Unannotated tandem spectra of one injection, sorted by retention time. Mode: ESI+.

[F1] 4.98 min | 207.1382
vs, over 50% at m/z 165.128.
m, 5 to 20% at m/z 137.060	207.138.
w, up to 5% at m/z 95.050	109.064.

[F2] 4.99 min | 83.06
vs, over 50% at m/z 83.061.
s, 20 to 50% at m/z 80.035.
m, 5 to 20% at m/z 80.882.

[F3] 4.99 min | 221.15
vs, over 50% at m/z 163.112.
m, 5 to 20% at m/z 145.101	221.153.
w, up to 5% at m/z 93.071	95.050	99.045	105.070	107.086	109.102	111.081	121.065	133.102	135.117	137.096	165.092	175.148	191.057	193.159	203.143	203.180.

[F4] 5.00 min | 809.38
vs, over 50% at m/z 122.097.
m, 5 to 20% at m/z 214.086	240.102	263.154	291.150	323.177	497.191	499.208	557.214	628.264.
w, up to 5% at m/z 108.081	181.088	192.102	202.086	333.160	365.185	404.197	481.198	539.203	656.262	660.288	775.933.

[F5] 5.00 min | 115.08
vs, over 50% at m/z 97.065.
w, up to 5% at m/z 79.055	87.045	90.948	91.069	91.949	92.000	95.086.

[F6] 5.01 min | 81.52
vs, over 50% at m/z 79.019.
s, 20 to 50% at m/z 79.055.

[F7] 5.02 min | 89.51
vs, over 50% at m/z 87.005.
s, 20 to 50% at m/z 77.999.
m, 5 to 20% at m/z 75.497.
w, up to 5% at m/z 87.506.

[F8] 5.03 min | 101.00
vs, over 50% at m/z 83.050.
m, 5 to 20% at m/z 87.002	89.002	90.001	98.008	101.004.
w, up to 5% at m/z 82.012	84.090.

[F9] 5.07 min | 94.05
vs, over 50% at m/z 80.035	82.014.
s, 20 to 50% at m/z 92.000.
m, 5 to 20% at m/z 91.001.

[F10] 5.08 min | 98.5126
vs, over 50% at m/z 87.005.
m, 5 to 20% at m/z 77.999	81.071	90.948	96.010.
w, up to 5% at m/z 86.004.

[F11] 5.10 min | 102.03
vs, over 50% at m/z 79.019.
s, 20 to 50% at m/z 88.024.
w, up to 5% at m/z 84.053	97.007.

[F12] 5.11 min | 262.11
vs, over 50% at m/z 98.976	116.986.
s, 20 to 50% at m/z 134.997.
m, 5 to 20% at m/z 121.065	124.991	135.081	140.002	143.002	147.080	158.012	161.012	161.096	189.090	200.078	209.083	230.088	239.093	239.143	257.154.
w, up to 5% at m/z 163.112	191.073	197.133.

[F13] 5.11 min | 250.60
vs, over 50% at m/z 98.976	116.986.
s, 20 to 50% at m/z 134.997.
m, 5 to 20% at m/z 120.998	121.065	129.933	140.001	158.012	161.097	162.100	209.083.

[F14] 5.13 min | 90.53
vs, over 50% at m/z 79.018	88.005.
m, 5 to 20% at m/z 84.946	87.005	88.024.
w, up to 5% at m/z 88.103.

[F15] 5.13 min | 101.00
vs, over 50% at m/z 83.050.
m, 5 to 20% at m/z 82.012	86.004	87.002	89.003	98.008	101.004.
w, up to 5% at m/z 76.999.

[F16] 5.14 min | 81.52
vs, over 50% at m/z 79.019.
s, 20 to 50% at m/z 79.055.

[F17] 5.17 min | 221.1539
vs, over 50% at m/z 163.112.
m, 5 to 20% at m/z 145.101	221.153.
w, up to 5% at m/z 93.071	95.050	99.044	105.070	107.086	109.102	111.081	121.065	121.101	133.101	135.117	137.096	165.091	175.149	193.159	203.143.

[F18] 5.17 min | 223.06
vs, over 50% at m/z 149.023.
s, 20 to 50% at m/z 177.055	223.064.
m, 5 to 20% at m/z 165.117	203.062.

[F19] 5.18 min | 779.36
vs, over 50% at m/z 122.097.
m, 5 to 20% at m/z 214.087	240.102	291.149	323.175	469.197	527.202	588.271	598.251.
w, up to 5% at m/z 83.949	192.102	208.076	263.154	403.994	467.181	495.172	556.245	576.253	626.248	648.291	749.671.

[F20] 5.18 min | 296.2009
vs, over 50% at m/z 159.081.
s, 20 to 50% at m/z 133.065.
m, 5 to 20% at m/z 95.086	109.102	145.065	255.174.
w, up to 5% at m/z 147.081	173.096	199.112.

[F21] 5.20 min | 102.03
vs, over 50% at m/z 79.019.
s, 20 to 50% at m/z 88.024.
w, up to 5% at m/z 84.053	91.002	97.008.

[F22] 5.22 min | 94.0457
vs, over 50% at m/z 80.035	82.014.
m, 5 to 20% at m/z 75.989.

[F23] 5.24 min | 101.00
vs, over 50% at m/z 83.050.
s, 20 to 50% at m/z 89.003.
m, 5 to 20% at m/z 82.012	98.008	101.003.
w, up to 5% at m/z 84.090	87.002	96.007.

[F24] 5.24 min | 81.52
vs, over 50% at m/z 79.019.
s, 20 to 50% at m/z 79.055.

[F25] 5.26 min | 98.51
vs, over 50% at m/z 87.005.
m, 5 to 20% at m/z 77.999	81.071	90.948	96.010.
w, up to 5% at m/z 76.999	79.055	80.946.

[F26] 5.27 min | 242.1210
vs, over 50% at m/z 114.092.
s, 20 to 50% at m/z 97.065.
m, 5 to 20% at m/z 101.042	146.063.
w, up to 5% at m/z 242.121.

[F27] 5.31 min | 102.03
vs, over 50% at m/z 79.019.
s, 20 to 50% at m/z 88.024.
w, up to 5% at m/z 84.053	91.002.

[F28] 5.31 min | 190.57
vs, over 50% at m/z 148.063.
s, 20 to 50% at m/z 153.042	167.977.
m, 5 to 20% at m/z 97.065	121.052	139.982	140.051	169.087.
w, up to 5% at m/z 105.963	116.966	130.029	131.036	136.016	147.056	150.894	154.045	154.970	164.141.

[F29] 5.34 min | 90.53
vs, over 50% at m/z 79.018	88.005.
s, 20 to 50% at m/z 88.024.
m, 5 to 20% at m/z 84.946.

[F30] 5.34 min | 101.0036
vs, over 50% at m/z 83.050.
s, 20 to 50% at m/z 89.003.
m, 5 to 20% at m/z 87.002	98.008	101.004.
w, up to 5% at m/z 82.012	84.090	86.004	90.002	95.009.

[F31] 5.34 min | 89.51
vs, over 50% at m/z 87.005.
s, 20 to 50% at m/z 77.999.
m, 5 to 20% at m/z 75.497.
w, up to 5% at m/z 87.505.

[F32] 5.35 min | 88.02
vs, over 50% at m/z 86.004.
s, 20 to 50% at m/z 76.998	85.007	88.022.
m, 5 to 20% at m/z 77.989	84.098	86.008.

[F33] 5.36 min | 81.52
vs, over 50% at m/z 79.019.
s, 20 to 50% at m/z 79.055.

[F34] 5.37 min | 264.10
vs, over 50% at m/z 264.103.
m, 5 to 20% at m/z 165.071.
w, up to 5% at m/z 93.863	123.024	169.029.

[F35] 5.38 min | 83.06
vs, over 50% at m/z 83.061.
s, 20 to 50% at m/z 80.035.

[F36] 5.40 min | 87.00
vs, over 50% at m/z 78.000	85.007.

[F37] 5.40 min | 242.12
vs, over 50% at m/z 114.092.
s, 20 to 50% at m/z 97.065.
m, 5 to 20% at m/z 101.042	146.064.

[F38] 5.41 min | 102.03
vs, over 50% at m/z 79.019.
s, 20 to 50% at m/z 88.024.
w, up to 5% at m/z 84.053	88.001	100.007.

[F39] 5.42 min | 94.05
vs, over 50% at m/z 80.035	82.014.
s, 20 to 50% at m/z 92.000.

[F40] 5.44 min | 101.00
vs, over 50% at m/z 83.050.
s, 20 to 50% at m/z 89.002.
m, 5 to 20% at m/z 82.012	98.008	101.004.
w, up to 5% at m/z 76.999	84.090	87.002	90.001.

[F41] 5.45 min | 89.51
vs, over 50% at m/z 87.005.
s, 20 to 50% at m/z 77.999.
m, 5 to 20% at m/z 75.497.
w, up to 5% at m/z 84.502	87.506.

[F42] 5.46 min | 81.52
vs, over 50% at m/z 79.019	79.055.

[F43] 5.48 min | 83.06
vs, over 50% at m/z 83.061.
m, 5 to 20% at m/z 80.035	81.034.

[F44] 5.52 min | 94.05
vs, over 50% at m/z 80.035	82.014.
m, 5 to 20% at m/z 77.030	92.000.

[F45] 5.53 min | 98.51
vs, over 50% at m/z 87.005.
s, 20 to 50% at m/z 77.999.
m, 5 to 20% at m/z 81.071	90.948	96.010.
w, up to 5% at m/z 79.055.

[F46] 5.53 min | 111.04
vs, over 50% at m/z 88.005.
s, 20 to 50% at m/z 97.010.
m, 5 to 20% at m/z 93.070.
w, up to 5% at m/z 76.101	78.999	79.019	83.050	87.005	89.916	91.055	101.025.

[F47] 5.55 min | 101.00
vs, over 50% at m/z 83.050.
s, 20 to 50% at m/z 89.002.
m, 5 to 20% at m/z 98.008	101.004.
w, up to 5% at m/z 76.925	82.012	83.086	86.005	90.001.

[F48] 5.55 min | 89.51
vs, over 50% at m/z 87.005.
s, 20 to 50% at m/z 77.999.
m, 5 to 20% at m/z 75.497.
w, up to 5% at m/z 87.506.

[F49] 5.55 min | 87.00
vs, over 50% at m/z 77.999.

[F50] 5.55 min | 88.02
vs, over 50% at m/z 86.004	86.008.
s, 20 to 50% at m/z 76.999	77.002	88.022.

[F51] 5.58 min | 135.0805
vs, over 50% at m/z 107.086	135.081.
s, 20 to 50% at m/z 79.055	93.070	95.050	107.050.
m, 5 to 20% at m/z 89.061	91.055	105.070.
w, up to 5% at m/z 131.078.

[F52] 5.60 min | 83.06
vs, over 50% at m/z 83.061.
s, 20 to 50% at m/z 80.035.

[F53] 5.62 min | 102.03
vs, over 50% at m/z 79.019.
s, 20 to 50% at m/z 88.024.
w, up to 5% at m/z 84.053	90.002	91.001.

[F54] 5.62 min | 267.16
vs, over 50% at m/z 107.086	145.101	149.096	163.112	173.096	191.106	203.143.
s, 20 to 50% at m/z 81.070	93.070	95.086	105.070	119.086	121.101	131.086	133.101	147.117	161.096	161.132	181.118	189.128	231.138	249.149.

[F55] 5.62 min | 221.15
vs, over 50% at m/z 163.112.
m, 5 to 20% at m/z 145.101	221.154.
w, up to 5% at m/z 81.071	93.070	95.050	99.045	105.070	107.086	119.086	121.102	133.101	135.117	161.096	161.133	165.091	175.148	203.143.

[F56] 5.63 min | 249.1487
vs, over 50% at m/z 145.101	161.096	173.096	191.107	231.138	249.149.
s, 20 to 50% at m/z 93.070	105.070	107.086	123.081	133.101	149.096	161.132	163.112	171.117	185.133	189.128	203.143	213.128.
m, 5 to 20% at m/z 81.071	119.086	143.086.

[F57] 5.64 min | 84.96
vs, over 50% at m/z 84.960.
m, 5 to 20% at m/z 85.029	85.066.
w, up to 5% at m/z 85.040.

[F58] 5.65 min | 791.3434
vs, over 50% at m/z 261.146.
m, 5 to 20% at m/z 141.016	163.112	243.136	289.141	361.162.
w, up to 5% at m/z 145.101	207.138	221.153	247.131	407.167.

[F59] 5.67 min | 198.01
vs, over 50% at m/z 174.992.
s, 20 to 50% at m/z 156.981	193.002.
m, 5 to 20% at m/z 157.070.
w, up to 5% at m/z 110.976	128.986	146.997	148.064	166.076.

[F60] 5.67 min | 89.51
vs, over 50% at m/z 87.005.
s, 20 to 50% at m/z 77.999.
m, 5 to 20% at m/z 75.497.
w, up to 5% at m/z 84.502	87.506.

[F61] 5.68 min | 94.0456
vs, over 50% at m/z 80.035	82.014.
m, 5 to 20% at m/z 80.946	81.996	91.002	92.000.

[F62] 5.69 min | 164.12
vs, over 50% at m/z 113.964	140.982	146.105.
m, 5 to 20% at m/z 76.895	84.960	94.074	106.074	108.089	136.120	139.982.

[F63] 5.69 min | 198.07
vs, over 50% at m/z 174.992.
s, 20 to 50% at m/z 156.981	193.002.
m, 5 to 20% at m/z 128.986	157.070.
w, up to 5% at m/z 109.102	146.997	148.065	166.075.

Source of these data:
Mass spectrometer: Q Exactive
Dose: 1 uM
Material: mixture of 137 standard compounds
Run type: standard
Method: Q Exactive
Title: 137 Standarts QE No Background
Repository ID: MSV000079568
